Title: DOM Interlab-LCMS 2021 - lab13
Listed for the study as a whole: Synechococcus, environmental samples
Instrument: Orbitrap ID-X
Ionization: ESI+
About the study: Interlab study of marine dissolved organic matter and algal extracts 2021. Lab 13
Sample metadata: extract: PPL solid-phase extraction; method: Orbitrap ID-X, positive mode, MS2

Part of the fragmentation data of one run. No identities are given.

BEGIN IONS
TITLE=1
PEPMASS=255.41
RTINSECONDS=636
95.18 52
109.21 53
111.15 57
135.25 41
139.21 55
159.27 55
177.30 83
191.37 57
223.35 50
237.42 100
END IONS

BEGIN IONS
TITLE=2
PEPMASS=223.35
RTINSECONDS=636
93.16 13
111.15 27
114.08 100
132.11 14
139.21 23
142.10 54
149.17 14
160.13 15
183.17 14
223.35 18
END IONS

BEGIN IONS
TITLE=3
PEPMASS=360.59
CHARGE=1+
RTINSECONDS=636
163.24 12
215.36 15
233.38 18
251.41 30
261.41 36
265.44 13
279.44 100
280.44 20
293.47 49
311.49 12
END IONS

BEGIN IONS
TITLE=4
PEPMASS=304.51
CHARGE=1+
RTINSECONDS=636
111.19 28
137.20 25
159.27 23
160.28 47
177.30 33
178.31 92
210.37 100
224.36 34
245.36 25
256.42 51
END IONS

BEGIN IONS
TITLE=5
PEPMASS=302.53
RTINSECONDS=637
88.16 30
95.18 28
109.21 21
111.19 27
189.35 87
207.38 15
235.40 15
256.52 31
302.57 100
302.61 16
END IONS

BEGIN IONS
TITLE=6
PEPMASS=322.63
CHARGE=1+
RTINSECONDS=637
81.15 7
86.18 32
95.18 10
196.40 16
231.37 8
245.40 15
263.43 8
273.46 8
291.45 9
322.63 100
END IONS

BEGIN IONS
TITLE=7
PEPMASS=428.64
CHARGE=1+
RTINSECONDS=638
273.32 4
288.36 4
289.37 4
316.41 7
329.43 1
372.53 23
373.53 4
385.55 1
428.64 100
END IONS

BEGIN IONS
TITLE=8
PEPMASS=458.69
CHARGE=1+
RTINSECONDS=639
173.54 69
215.34 47
270.55 42
331.48 40
349.51 41
391.56 49
409.59 100
423.62 36
458.67 37
458.84 88
END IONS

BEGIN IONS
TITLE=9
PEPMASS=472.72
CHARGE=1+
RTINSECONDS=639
148.19 55
173.54 69
173.55 38
270.55 60
373.53 49
405.59 45
423.62 100
431.63 44
437.65 78
472.83 75
END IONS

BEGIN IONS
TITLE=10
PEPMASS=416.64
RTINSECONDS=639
275.40 10
275.44 12
289.47 18
307.46 10
317.49 100
318.49 17
335.48 10
349.55 32
367.54 25
381.57 10
END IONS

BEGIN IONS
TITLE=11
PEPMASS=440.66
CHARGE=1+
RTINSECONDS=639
73.14 60
87.13 10
145.23 100
173.54 12
345.51 9
373.54 10
391.56 23
405.59 11
423.62 15
440.72 10
END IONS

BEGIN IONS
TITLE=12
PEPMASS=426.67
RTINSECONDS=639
173.54 13
317.45 14
345.51 14
359.54 13
370.51 13
377.53 27
377.57 19
409.63 12
411.59 17
426.63 100
END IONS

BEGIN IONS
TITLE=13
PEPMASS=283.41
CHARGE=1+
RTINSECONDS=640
95.18 11
111.15 9
149.24 20
181.34 14
195.37 9
223.39 12
251.41 23
265.38 95
269.44 16
283.41 100
END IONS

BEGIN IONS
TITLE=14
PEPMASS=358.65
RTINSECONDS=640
99.14 100
207.31 14
225.34 12
231.37 9
281.42 16
291.45 10
291.48 14
309.48 15
323.51 9
358.65 41
END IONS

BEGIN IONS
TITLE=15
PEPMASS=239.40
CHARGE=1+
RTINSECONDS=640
57.09 31
81.15 22
95.14 40
95.18 25
161.29 27
179.32 28
207.34 36
211.38 35
221.37 65
239.40 100
END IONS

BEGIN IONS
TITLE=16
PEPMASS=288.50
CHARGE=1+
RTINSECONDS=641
57.09 9
95.14 4
121.22 5
175.32 6
211.38 31
221.37 15
239.40 100
240.41 4
288.58 19
END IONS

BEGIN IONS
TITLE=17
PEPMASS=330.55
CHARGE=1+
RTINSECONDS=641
99.08 26
121.22 14
170.29 18
207.34 13
217.37 13
235.40 19
245.40 15
263.42 76
281.45 100
313.51 16
END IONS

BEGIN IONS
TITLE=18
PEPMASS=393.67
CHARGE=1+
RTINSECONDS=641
173.54 7
243.40 27
299.46 5
345.51 8
359.54 7
376.63 100
377.57 10
377.64 19
393.58 6
393.62 11
END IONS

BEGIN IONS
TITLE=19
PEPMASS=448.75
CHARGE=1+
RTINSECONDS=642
81.15 16
263.50 21
371.55 17
399.58 19
417.60 20
430.73 100
431.63 20
431.73 16
448.75 35
448.79 54
END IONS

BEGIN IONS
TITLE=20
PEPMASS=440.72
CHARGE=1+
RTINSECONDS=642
73.14 60
145.23 100
331.48 8
363.54 7
373.53 7
391.56 14
391.60 7
405.59 9
423.62 11
440.72 14
END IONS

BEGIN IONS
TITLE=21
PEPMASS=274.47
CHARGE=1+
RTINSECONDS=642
119.20 9
161.29 28
179.32 42
189.31 19
207.34 100
239.40 52
243.40 8
257.43 14
274.52 13
274.55 20
END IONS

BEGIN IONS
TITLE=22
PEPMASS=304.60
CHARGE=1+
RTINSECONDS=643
72.15 6
91.14 46
136.25 36
159.27 5
177.30 5
212.45 11
223.35 7
255.41 5
304.58 8
304.60 100
END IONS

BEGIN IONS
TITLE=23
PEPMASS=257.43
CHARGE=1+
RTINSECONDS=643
95.18 12
105.17 11
119.20 14
147.26 13
161.29 43
179.32 56
189.31 24
207.34 100
225.37 10
239.40 30
END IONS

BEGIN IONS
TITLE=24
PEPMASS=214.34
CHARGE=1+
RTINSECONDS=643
57.13 31
71.16 21
102.10 100
214.34 58
END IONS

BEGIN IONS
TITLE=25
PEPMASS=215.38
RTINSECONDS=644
55.11 32
57.13 36
81.15 86
95.18 94
97.20 29
102.10 74
137.27 74
147.26 37
201.35 100
215.34 68
END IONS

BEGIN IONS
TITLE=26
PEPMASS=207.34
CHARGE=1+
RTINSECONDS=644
85.04 100
103.07 18
105.17 28
119.20 31
126.11 26
144.14 19
147.26 17
161.29 44
179.32 58
207.34 49
END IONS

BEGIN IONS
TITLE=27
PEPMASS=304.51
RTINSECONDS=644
91.14 16
113.17 9
136.25 9
153.28 38
177.30 19
205.33 29
223.35 59
241.38 100
255.41 48
304.60 32
END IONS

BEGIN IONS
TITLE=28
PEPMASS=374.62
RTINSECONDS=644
81.15 21
95.18 24
211.36 20
229.39 20
247.41 100
261.44 30
275.44 21
293.47 56
325.52 55
357.52 20
END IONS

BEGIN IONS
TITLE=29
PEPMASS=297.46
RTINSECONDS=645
95.18 31
111.15 39
145.24 27
159.27 30
187.30 57
196.40 49
197.40 100
215.32 39
219.36 43
247.38 38
END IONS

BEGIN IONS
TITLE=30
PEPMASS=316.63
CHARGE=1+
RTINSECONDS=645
70.13 3
71.16 3
85.19 2
88.16 10
106.19 22
316.63 100
END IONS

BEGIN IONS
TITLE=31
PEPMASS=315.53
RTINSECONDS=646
70.13 21
81.15 17
88.16 53
95.18 32
106.19 100
173.54 20
201.36 26
219.39 18
237.42 21
251.45 19
END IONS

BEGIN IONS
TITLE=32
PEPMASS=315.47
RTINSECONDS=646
81.15 48
88.16 53
95.18 73
106.19 100
109.21 41
201.36 55
219.39 56
237.42 48
251.45 57
265.44 36
END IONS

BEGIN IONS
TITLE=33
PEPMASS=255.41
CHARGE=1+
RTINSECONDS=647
97.16 33
102.10 28
125.18 21
135.25 22
153.28 100
177.30 33
205.33 52
214.34 41
223.35 40
241.38 75
END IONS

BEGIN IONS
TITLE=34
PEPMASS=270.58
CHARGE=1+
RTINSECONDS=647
57.13 93
62.12 100
71.16 56
81.15 18
85.19 22
107.19 15
191.30 19
213.30 16
237.42 23
240.41 29
END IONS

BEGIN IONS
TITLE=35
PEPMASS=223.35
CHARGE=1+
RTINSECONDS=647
81.15 23
97.16 18
114.08 100
125.18 26
142.10 51
163.27 21
183.17 16
205.33 37
223.33 22
223.35 45
END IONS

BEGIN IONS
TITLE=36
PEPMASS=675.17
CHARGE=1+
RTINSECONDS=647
115.19 14
117.21 100
118.21 6
175.31 60
233.41 32
291.51 14
349.61 9
658.13 22
659.14 8
675.18 37
END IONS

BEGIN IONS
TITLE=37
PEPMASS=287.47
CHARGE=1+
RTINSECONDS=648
97.16 16
113.17 13
125.18 12
153.28 60
159.27 15
177.30 28
205.33 45
223.35 65
241.38 100
287.45 11
END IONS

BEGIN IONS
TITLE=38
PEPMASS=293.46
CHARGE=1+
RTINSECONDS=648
95.18 13
109.21 11
149.21 17
215.36 14
233.38 30
243.38 15
261.41 100
275.47 14
293.46 41
293.50 19
END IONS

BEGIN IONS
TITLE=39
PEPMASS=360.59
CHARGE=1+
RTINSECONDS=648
233.38 10
243.38 6
261.41 100
262.41 16
279.44 18
293.47 55
294.47 9
311.49 7
325.52 7
360.65 8
END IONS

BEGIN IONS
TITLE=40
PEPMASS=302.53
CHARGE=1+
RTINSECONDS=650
81.15 11
95.18 15
97.16 14
111.19 23
135.25 15
189.35 67
207.38 19
235.40 15
253.43 100
302.58 31
END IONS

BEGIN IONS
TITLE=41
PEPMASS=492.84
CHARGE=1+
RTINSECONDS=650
173.54 29
284.58 51
302.61 53
326.63 14
443.65 19
457.68 15
457.71 13
475.70 27
492.72 17
492.84 100
END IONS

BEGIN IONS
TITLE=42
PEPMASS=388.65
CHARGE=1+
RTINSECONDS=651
69.14 48
83.17 37
95.18 46
97.20 26
107.19 27
109.21 37
119.20 29
133.23 27
173.55 37
327.61 100
END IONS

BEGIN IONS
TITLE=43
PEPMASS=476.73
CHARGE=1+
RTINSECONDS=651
93.16 23
96.18 100
121.18 24
173.54 49
188.29 26
378.65 90
379.66 36
441.66 32
459.69 48
476.73 57
END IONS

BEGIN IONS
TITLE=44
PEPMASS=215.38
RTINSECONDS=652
57.09 100
81.15 60
95.18 71
119.20 25
137.27 59
147.26 29
173.54 45
201.35 54
215.34 21
215.36 19
END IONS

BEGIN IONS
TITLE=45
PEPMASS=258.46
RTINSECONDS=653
95.18 21
96.18 18
162.30 66
172.29 20
180.32 37
190.32 33
208.35 30
226.38 29
226.40 23
244.40 100
END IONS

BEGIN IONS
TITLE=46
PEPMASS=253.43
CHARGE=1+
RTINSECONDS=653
81.15 13
95.14 13
133.23 11
137.20 33
173.54 15
179.28 100
198.28 11
221.37 15
225.41 14
253.43 64
END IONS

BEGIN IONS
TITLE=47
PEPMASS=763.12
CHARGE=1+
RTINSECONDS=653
173.54 100
455.69 23
465.69 20
473.72 21
483.72 58
484.72 18
501.74 44
502.75 27
746.08 15
763.12 30
END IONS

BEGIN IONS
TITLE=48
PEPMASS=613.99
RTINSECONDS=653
415.67 6
536.87 12
537.87 8
564.89 53
565.90 17
581.94 38
582.94 16
596.96 8
613.87 21
613.99 100
END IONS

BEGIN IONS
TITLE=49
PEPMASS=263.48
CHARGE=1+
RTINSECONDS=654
57.13 39
71.16 38
89.15 100
133.22 14
151.25 53
263.43 5
263.46 6
END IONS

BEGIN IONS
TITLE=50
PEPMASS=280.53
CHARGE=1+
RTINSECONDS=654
57.13 27
71.16 23
89.15 71
133.22 14
151.25 100
165.29 8
207.34 18
239.40 13
249.40 41
280.37 15
END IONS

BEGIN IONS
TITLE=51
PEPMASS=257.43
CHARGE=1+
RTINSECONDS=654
81.15 15
95.18 22
119.20 12
123.20 11
161.29 54
171.29 17
179.32 34
189.32 26
207.34 25
243.40 100
END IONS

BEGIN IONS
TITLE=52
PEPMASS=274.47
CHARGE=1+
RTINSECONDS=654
95.18 12
161.29 38
179.32 31
189.31 20
207.34 43
225.37 35
239.40 26
243.40 100
257.43 11
274.55 13
END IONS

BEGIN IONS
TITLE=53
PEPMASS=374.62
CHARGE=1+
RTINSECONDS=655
187.33 20
211.36 10
229.39 32
247.41 100
248.42 15
261.44 24
275.44 17
293.47 42
307.49 11
325.52 26
END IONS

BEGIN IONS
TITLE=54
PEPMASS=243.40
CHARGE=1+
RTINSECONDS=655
81.15 27
95.18 40
105.17 18
119.20 24
123.20 18
161.29 84
171.29 25
179.32 49
189.31 32
243.40 100
END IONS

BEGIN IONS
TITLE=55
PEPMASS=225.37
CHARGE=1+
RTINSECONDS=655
81.15 82
91.14 43
95.18 78
118.10 75
119.20 54
123.20 50
147.26 40
161.29 86
189.31 40
225.42 100
END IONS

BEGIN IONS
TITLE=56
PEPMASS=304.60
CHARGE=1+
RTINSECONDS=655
58.12 13
91.14 38
212.45 26
304.60 100
END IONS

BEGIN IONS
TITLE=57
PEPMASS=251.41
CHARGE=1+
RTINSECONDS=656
119.20 4
131.22 12
145.25 16
173.30 55
191.33 15
219.36 100
251.41 4
END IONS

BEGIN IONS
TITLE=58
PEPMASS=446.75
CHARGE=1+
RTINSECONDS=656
136.20 100
446.76 69
END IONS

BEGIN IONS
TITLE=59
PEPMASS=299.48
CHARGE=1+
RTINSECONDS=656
57.13 20
58.12 8
165.25 7
165.29 4
207.34 32
249.40 100
250.40 5
258.53 28
281.45 36
END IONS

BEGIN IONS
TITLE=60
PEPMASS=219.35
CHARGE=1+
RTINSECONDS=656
119.20 11
131.22 32
145.24 47
159.27 15
173.30 83
177.27 10
191.33 27
219.32 10
219.35 100
219.39 22
END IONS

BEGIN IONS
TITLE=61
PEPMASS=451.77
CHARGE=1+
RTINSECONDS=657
268.53 100
269.53 14
451.77 18
END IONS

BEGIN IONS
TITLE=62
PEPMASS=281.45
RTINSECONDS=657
57.13 19
89.15 7
151.25 5
165.25 9
165.29 8
189.31 5
207.34 39
221.37 7
249.40 100
281.45 21
END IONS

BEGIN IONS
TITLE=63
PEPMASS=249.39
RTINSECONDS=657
81.15 45
85.04 100
103.07 21
126.11 51
144.14 26
189.31 22
207.34 24
217.34 24
249.40 45
249.43 20
END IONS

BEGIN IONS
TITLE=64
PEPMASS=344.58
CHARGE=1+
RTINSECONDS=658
95.18 11
231.40 13
249.43 47
259.43 19
277.45 100
278.46 14
285.43 12
295.48 83
296.49 15
344.64 62
END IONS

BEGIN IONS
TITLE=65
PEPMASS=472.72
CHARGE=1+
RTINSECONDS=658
95.18 36
173.54 86
229.37 47
270.55 52
391.56 34
405.63 34
423.62 63
437.65 36
455.69 39
472.87 100
END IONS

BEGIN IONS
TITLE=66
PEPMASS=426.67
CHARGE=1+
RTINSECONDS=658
185.30 30
259.39 34
270.55 75
287.41 32
319.47 47
347.49 49
351.53 33
361.52 39
379.55 100
393.58 29
END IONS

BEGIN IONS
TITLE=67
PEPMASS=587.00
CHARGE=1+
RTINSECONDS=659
87.13 9
145.23 100
146.23 10
173.55 7
203.33 5
587.00 12
END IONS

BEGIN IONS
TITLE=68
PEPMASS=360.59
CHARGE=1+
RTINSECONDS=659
97.16 25
233.38 38
237.46 34
251.41 58
261.41 100
279.44 28
293.47 100
311.49 37
329.52 31
360.65 34
END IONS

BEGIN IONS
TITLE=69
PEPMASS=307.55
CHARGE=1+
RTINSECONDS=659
71.16 44
89.15 100
130.22 8
133.22 34
173.54 8
177.29 9
195.32 25
275.44 8
307.49 15
307.55 12
END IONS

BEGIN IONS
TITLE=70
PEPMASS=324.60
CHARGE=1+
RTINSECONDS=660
71.16 41
89.15 100
109.21 13
133.22 35
195.32 41
261.41 25
265.44 16
293.47 29
307.55 82
308.56 12
END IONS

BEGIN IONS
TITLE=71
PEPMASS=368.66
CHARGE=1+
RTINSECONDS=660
71.16 27
89.15 67
133.22 36
239.39 17
268.49 25
288.58 100
289.58 19
319.47 14
351.62 42
368.61 59
END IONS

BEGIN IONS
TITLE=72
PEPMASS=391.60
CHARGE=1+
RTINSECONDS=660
129.18 35
149.17 100
165.25 24
173.54 26
179.28 29
197.31 23
243.40 23
359.54 23
391.56 29
391.60 44
END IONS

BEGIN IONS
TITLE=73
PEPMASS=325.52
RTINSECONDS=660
81.15 25
95.14 24
215.36 26
219.36 26
233.38 24
261.41 100
265.44 26
275.44 23
275.47 24
293.47 92
END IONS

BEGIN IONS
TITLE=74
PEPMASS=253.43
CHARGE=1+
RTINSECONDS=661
81.15 26
83.13 34
111.15 86
149.28 28
167.31 100
177.30 29
195.33 45
205.33 34
223.35 40
241.38 76
END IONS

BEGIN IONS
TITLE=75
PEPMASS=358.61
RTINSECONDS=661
95.18 22
109.21 22
245.43 37
263.46 39
273.46 32
277.49 26
291.48 100
309.51 40
323.54 30
341.57 22
END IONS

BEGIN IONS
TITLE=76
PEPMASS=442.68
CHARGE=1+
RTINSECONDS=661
199.33 28
270.55 65
315.47 15
333.50 17
361.52 23
375.55 19
393.58 44
407.61 18
425.64 18
442.83 100
END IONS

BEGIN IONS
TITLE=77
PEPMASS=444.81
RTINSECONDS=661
88.16 4
95.18 4
121.22 4
169.25 5
201.31 28
270.55 53
271.55 7
288.58 4
427.63 5
444.81 100
END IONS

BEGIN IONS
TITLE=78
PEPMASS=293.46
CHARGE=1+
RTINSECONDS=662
81.15 16
121.18 12
173.30 10
197.33 10
215.36 32
219.36 22
233.38 29
251.41 10
261.41 100
293.47 45
END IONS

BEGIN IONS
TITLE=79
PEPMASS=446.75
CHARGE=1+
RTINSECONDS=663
136.20 100
173.54 5
397.59 4
415.62 4
429.65 4
446.66 4
446.76 60
446.79 7
END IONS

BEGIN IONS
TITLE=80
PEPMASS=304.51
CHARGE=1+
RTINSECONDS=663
111.15 18
149.28 7
167.31 30
177.30 8
195.33 18
205.33 14
223.35 18
241.38 100
255.41 31
304.60 9
END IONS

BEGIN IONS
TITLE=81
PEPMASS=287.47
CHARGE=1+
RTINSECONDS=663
81.15 18
111.15 56
149.28 17
159.27 17
167.31 64
177.30 20
195.33 39
205.33 28
223.35 76
241.38 100
END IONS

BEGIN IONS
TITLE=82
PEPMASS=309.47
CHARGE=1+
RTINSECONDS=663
59.11 17
95.18 6
109.21 7
249.43 8
259.43 7
277.42 7
277.45 21
291.48 16
309.47 100
309.51 14
END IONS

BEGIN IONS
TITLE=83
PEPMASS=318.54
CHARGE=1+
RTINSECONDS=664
81.15 19
95.18 19
149.28 12
173.30 89
175.32 11
191.33 100
219.36 11
223.39 94
237.38 13
269.44 19
END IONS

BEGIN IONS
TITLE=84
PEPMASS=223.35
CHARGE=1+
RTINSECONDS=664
67.12 34
81.15 55
93.16 36
95.18 49
107.19 36
111.15 40
114.08 100
142.10 58
173.30 48
191.33 30
END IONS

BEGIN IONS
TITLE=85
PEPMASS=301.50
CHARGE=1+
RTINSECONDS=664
81.15 32
95.18 41
107.19 20
109.21 15
131.22 16
149.28 22
173.30 98
191.33 100
219.36 14
223.39 62
END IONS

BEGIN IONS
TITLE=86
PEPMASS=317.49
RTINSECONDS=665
81.15 16
95.18 19
107.19 13
173.30 77
191.33 96
223.39 100
237.38 16
269.44 23
317.49 18
317.62 14
END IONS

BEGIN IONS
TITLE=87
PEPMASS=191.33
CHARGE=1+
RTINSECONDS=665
81.15 16
93.16 24
106.07 16
107.19 33
121.22 18
131.22 38
173.30 57
191.30 22
191.33 100
191.37 18
END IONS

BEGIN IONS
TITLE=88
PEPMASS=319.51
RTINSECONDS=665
81.15 17
95.18 19
173.30 24
174.31 80
191.33 27
192.34 90
224.39 100
238.39 23
270.45 26
279.37 32
END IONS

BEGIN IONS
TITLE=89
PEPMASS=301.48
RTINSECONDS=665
67.12 21
81.15 29
95.18 43
107.19 23
149.28 26
173.30 100
191.33 84
223.39 65
237.38 21
253.43 19
END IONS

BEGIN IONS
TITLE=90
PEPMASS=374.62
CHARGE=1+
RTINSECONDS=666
165.22 62
247.41 27
265.44 35
275.44 60
279.47 18
293.47 100
294.47 18
307.49 38
325.52 13
333.51 17
END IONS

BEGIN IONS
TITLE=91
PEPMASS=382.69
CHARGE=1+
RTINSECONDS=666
115.23 44
117.21 33
149.21 17
173.33 100
287.45 18
301.44 25
305.48 17
333.50 25
365.56 16
365.65 53
END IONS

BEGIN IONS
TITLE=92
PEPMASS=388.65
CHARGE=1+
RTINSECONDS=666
261.44 50
275.47 32
293.50 33
303.50 100
307.49 30
311.47 26
321.52 42
335.55 43
339.55 30
388.66 38
END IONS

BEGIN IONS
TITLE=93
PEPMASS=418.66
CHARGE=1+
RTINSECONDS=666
111.15 35
113.17 100
129.18 31
173.54 32
201.31 80
400.75 49
401.61 79
418.64 32
418.71 32
418.78 53
END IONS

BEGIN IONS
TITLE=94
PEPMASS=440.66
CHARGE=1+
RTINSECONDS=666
173.54 36
185.34 100
331.48 24
363.54 29
373.53 23
373.57 26
391.56 56
391.60 39
405.63 27
423.62 31
END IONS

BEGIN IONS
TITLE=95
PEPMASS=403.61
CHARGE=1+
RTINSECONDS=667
145.24 19
173.55 35
282.42 35
325.50 23
343.53 20
371.55 18
385.58 23
403.57 54
403.61 100
403.65 37
END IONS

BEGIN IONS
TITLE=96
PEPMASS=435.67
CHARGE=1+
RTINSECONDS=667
153.22 31
243.40 37
359.54 21
387.56 35
401.59 19
403.57 19
419.62 24
435.63 44
435.67 100
435.71 34
END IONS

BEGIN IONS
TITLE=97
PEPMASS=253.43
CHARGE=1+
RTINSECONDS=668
57.09 28
81.15 28
93.16 20
95.18 41
175.32 25
189.35 21
221.37 100
225.41 68
239.40 21
253.43 94
END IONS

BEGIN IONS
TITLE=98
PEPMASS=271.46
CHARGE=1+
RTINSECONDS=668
95.18 9
123.20 10
175.32 23
185.32 12
193.35 17
203.34 14
221.37 100
239.40 36
257.43 14
271.40 9
END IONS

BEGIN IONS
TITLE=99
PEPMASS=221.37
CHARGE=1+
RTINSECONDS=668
81.15 39
95.18 56
119.20 46
123.20 73
137.23 43
175.32 67
185.32 53
193.35 32
203.34 57
221.37 100
END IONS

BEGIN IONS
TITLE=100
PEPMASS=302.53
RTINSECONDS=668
57.09 5
81.15 6
95.18 7
133.23 5
174.31 6
189.35 9
225.41 41
235.40 6
253.43 100
271.37 29
END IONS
